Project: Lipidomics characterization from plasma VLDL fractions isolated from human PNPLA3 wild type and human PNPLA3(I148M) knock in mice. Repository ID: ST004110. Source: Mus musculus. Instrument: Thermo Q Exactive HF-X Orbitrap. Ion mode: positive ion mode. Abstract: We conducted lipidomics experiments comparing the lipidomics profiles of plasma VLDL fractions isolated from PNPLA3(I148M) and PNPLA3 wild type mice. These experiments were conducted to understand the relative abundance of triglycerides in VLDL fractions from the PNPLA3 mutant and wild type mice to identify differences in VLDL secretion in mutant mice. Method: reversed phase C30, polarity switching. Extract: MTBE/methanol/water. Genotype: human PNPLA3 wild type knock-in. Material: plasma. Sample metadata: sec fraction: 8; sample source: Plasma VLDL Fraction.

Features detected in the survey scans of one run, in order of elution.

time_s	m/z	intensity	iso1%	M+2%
1386	214.180	1.8e5	-	-
1386	769.692	1.8e5	-	-
1386	384.347	1.7e5	-	-
1386	240.153	1.6e5	-	-
1386	257.114	1.5e5	-	-
1386	205.075	1.3e5	-	-
1387	365.136	2.7e5	-	-
1387	994.071	2.1e5	-	-
1387	321.264	1.7e5	-	-
1387	354.285	1.6e5	-	-
1387	214.216	1.5e5	-	-
1387	310.112	1.5e5	-	-
1387	224.150	1.3e5	-	-
1388	1154.153	2.1e5	-	-
1388	235.118	2.0e5	-	-
1388	1077.162	1.6e5	-	-
1388	245.136	1.6e5	-	-
1388	249.133	1.5e5	-	-
1388	414.270	1.4e5	-	-
1389	440.314	2.3e5	-	-
1389	365.155	1.5e5	-	-
1389	325.260	1.4e5	-	-
1389	281.234	1.3e5	-	-
1390	261.196	1.7e5	-	-
1390	966.040	1.5e5	-	-
1390	509.475	1.4e5	-	-
1390	252.109	1.4e5	-	-
1390	268.102	3.0e5	-	-
1390	364.305	1.5e5	-	-
1390	475.393	1.3e5	-	-
1391	830.710	1.6e5	-	-
1391	230.175	1.5e5	-	-
1391	335.219	1.4e5	-	-
1392	669.628	1.8e5	-	-
1392	1071.939	1.6e5	-	-
1393	533.541	2.1e5	-	-
1393	210.085	1.9e5	-	-
1393	363.154	1.2e5	-	-
1393	327.300	1.1e5	-	-
1394	815.717	1.9e5	-	-
1394	204.124	1.6e5	-	-
1394	349.234	1.4e5	-	-
1394	775.695	1.3e5	-	-
1394	752.636	1.2e5	-	-
1395	466.375	1.6e5	-	-
1395	1155.155	1.6e5	-	-
1395	392.288	1.4e5	-	-
1395	288.130	1.4e5	-	-
1395	270.156	1.2e5	-	-
1396	740.702	1.8e5	-	-
1396	701.728	1.8e5	-	-
1396	689.643	1.5e5	-	-
1396	208.144	1.5e5	-	-
1397	430.364	1.8e5	-	-
1397	281.233	1.5e5	-	-
1397	267.143	1.5e5	-	-
1397	201.123	1.2e5	-	-
1397	242.186	1.1e5	-	-
1398	378.321	1.9e5	-	-
1398	365.155	1.4e5	-	-
1399	499.404	1.7e5	-	-
1399	476.307	1.6e5	-	-
1399	218.108	1.3e5	-	-
1399	744.674	2.0e5	-	-
1399	322.272	1.6e5	-	-
1399	212.195	1.3e5	-	-
1399	259.152	1.3e5	-	-
1401	761.670	3.1e5	-	-
1401	261.196	1.8e5	-	-
1401	295.151	1.8e5	-	-
1401	278.160	1.6e5	-	-
1401	296.171	1.6e5	-	-
1401	229.105	1.5e5	-	-
1402	311.183	1.6e5	-	-
1402	240.153	1.6e5	-	-
1402	224.150	1.5e5	-	-
1402	215.139	1.5e5	-	-
1402	420.332	1.5e5	-	-
1402	354.285	1.3e5	-	-
1403	279.158	1.6e5	-	-
1404	735.638	1.7e5	-	-
1405	1070.058	3.5e5	-	-
1405	205.075	1.5e5	-	-
1406	311.208	1.4e5	-	-
1406	282.192	1.1e5	-	-
1407	272.155	3.4e5	-	-
1407	577.569	1.8e5	-	-
1407	212.159	1.5e5	-	-
1407	419.315	1.4e5	-	-
1407	228.146	1.4e5	-	-
1407	224.892	1.8e5	-	-
1407	249.096	1.5e5	-	-
1407	286.134	1.3e5	-	-
1408	444.324	2.6e5	-	-
1408	937.005	1.9e5	-	-
1408	275.147	1.8e5	-	-
1408	270.156	1.4e5	-	-
1408	243.170	1.1e5	-	-
1409	321.264	1.9e5	-	-
1409	252.181	1.8e5	-	-
1409	339.177	1.8e5	-	-
1409	752.637	1.4e5	-	-
1409	211.169	1.3e5	-	-
1410	409.312	3.9e5	-	-
1410	475.394	1.6e5	-	-
1410	229.105	1.5e5	-	-
1411	686.655	1.9e5	-	-
1411	304.121	1.9e5	-	-
1411	254.161	1.7e5	-	-
1411	615.487	1.3e5	-	-
1411	303.254	1.3e5	-	-
1412	551.241	3.3e5	-	-
1412	432.238	2.1e5	-	-
1412	337.234	2.0e5	-	-
1412	357.152	1.7e5	-	-
1412	440.314	1.6e5	-	-
1412	219.124	1.6e5	-	-
1412	325.260	1.5e5	-	-
1412	361.033	1.4e5	-	-
1412	233.201	1.3e5	-	-
1413	255.218	2.2e5	-	-
1413	524.367	1.9e5	-	-
1413	294.155	1.9e5	-	-
1413	214.180	1.7e5	-	-
1413	339.250	1.5e5	-	-
1413	293.172	1.4e5	-	-
1414	297.167	2.1e5	-	-
1414	549.482	1.7e5	-	-
1414	245.136	1.7e5	-	-
1414	1155.156	1.6e5	-	-
1414	213.171	1.6e5	-	-
1414	259.152	1.4e5	-	-
1414	668.618	2.2e5	-	-
1414	496.385	1.8e5	-	-
1414	798.720	1.6e5	-	-
1415	421.352	2.7e5	-	-
1415	787.687	2.5e5	-	-
1415	518.260	2.1e5	-	-
1415	509.475	1.5e5	-	-
1415	299.219	1.4e5	-	-
1416	420.332	1.6e5	-	-
1416	540.411	1.3e5	-	-
1417	769.692	1.6e5	-	-
1417	477.478	1.5e5	-	-
1417	257.070	1.2e5	-	-
1418	211.096	1.6e5	-	-
1418	1072.062	1.6e5	-	-
1418	371.102	1.3e5	-	-
1419	350.266	3.9e5	-	-
1419	689.644	1.5e5	-	-
1420	390.298	2.9e5	-	-
1420	830.710	1.8e5	-	-
1420	222.171	1.5e5	-	-
1421	212.176	1.9e5	-	-
1421	335.219	1.6e5	-	-
1421	307.188	1.4e5	-	-
1421	236.161	1.3e5	-	-
1421	409.198	2.5e5	-	-
1421	301.126	1.9e5	-	-
1421	278.269	1.8e5	-	-
1421	735.638	1.7e5	-	-
1421	240.153	1.4e5	-	-
1421	323.244	1.1e5	-	-
1422	1154.153	2.1e5	-	-
1422	337.160	2.0e5	-	-
1422	270.156	1.6e5	-	-
1422	295.151	1.5e5	-	-
1422	310.112	1.3e5	-	-
1422	312.202	1.2e5	-	-
1422	341.230	1.2e5	-	-
1423	791.690	1.7e5	-	-
1423	252.108	1.2e5	-	-
1424	384.347	2.0e5	-	-
1424	466.376	1.7e5	-	-
1424	815.717	1.6e5	-	-
1425	757.693	1.9e5	-	-
1425	1100.093	1.9e5	-	-
1425	669.628	1.8e5	-	-
1425	251.125	1.7e5	-	-
1425	288.253	1.6e5	-	-
1426	437.193	2.7e5	-	-
1426	343.246	2.0e5	-	-
1426	279.157	1.9e5	-	-
1426	228.146	1.7e5	-	-
1426	214.180	1.5e5	-	-
1426	257.114	1.4e5	-	-
1426	1071.939	1.4e5	-	-
1426	252.145	1.3e5	-	-
1426	694.690	1.3e5	-	-
1426	429.319	1.2e5	-	-
1427	232.165	2.0e5	-	-
1427	278.160	1.7e5	-	-
1427	407.335	1.6e5	-	-
1428	415.211	3.3e5	-	-
1428	770.689	3.3e5	-	-
1428	231.120	2.3e5	-	-
1428	212.159	1.6e5	-	-
1428	288.130	1.4e5	-	-
1428	430.364	1.4e5	-	-
1428	577.570	1.3e5	-	-
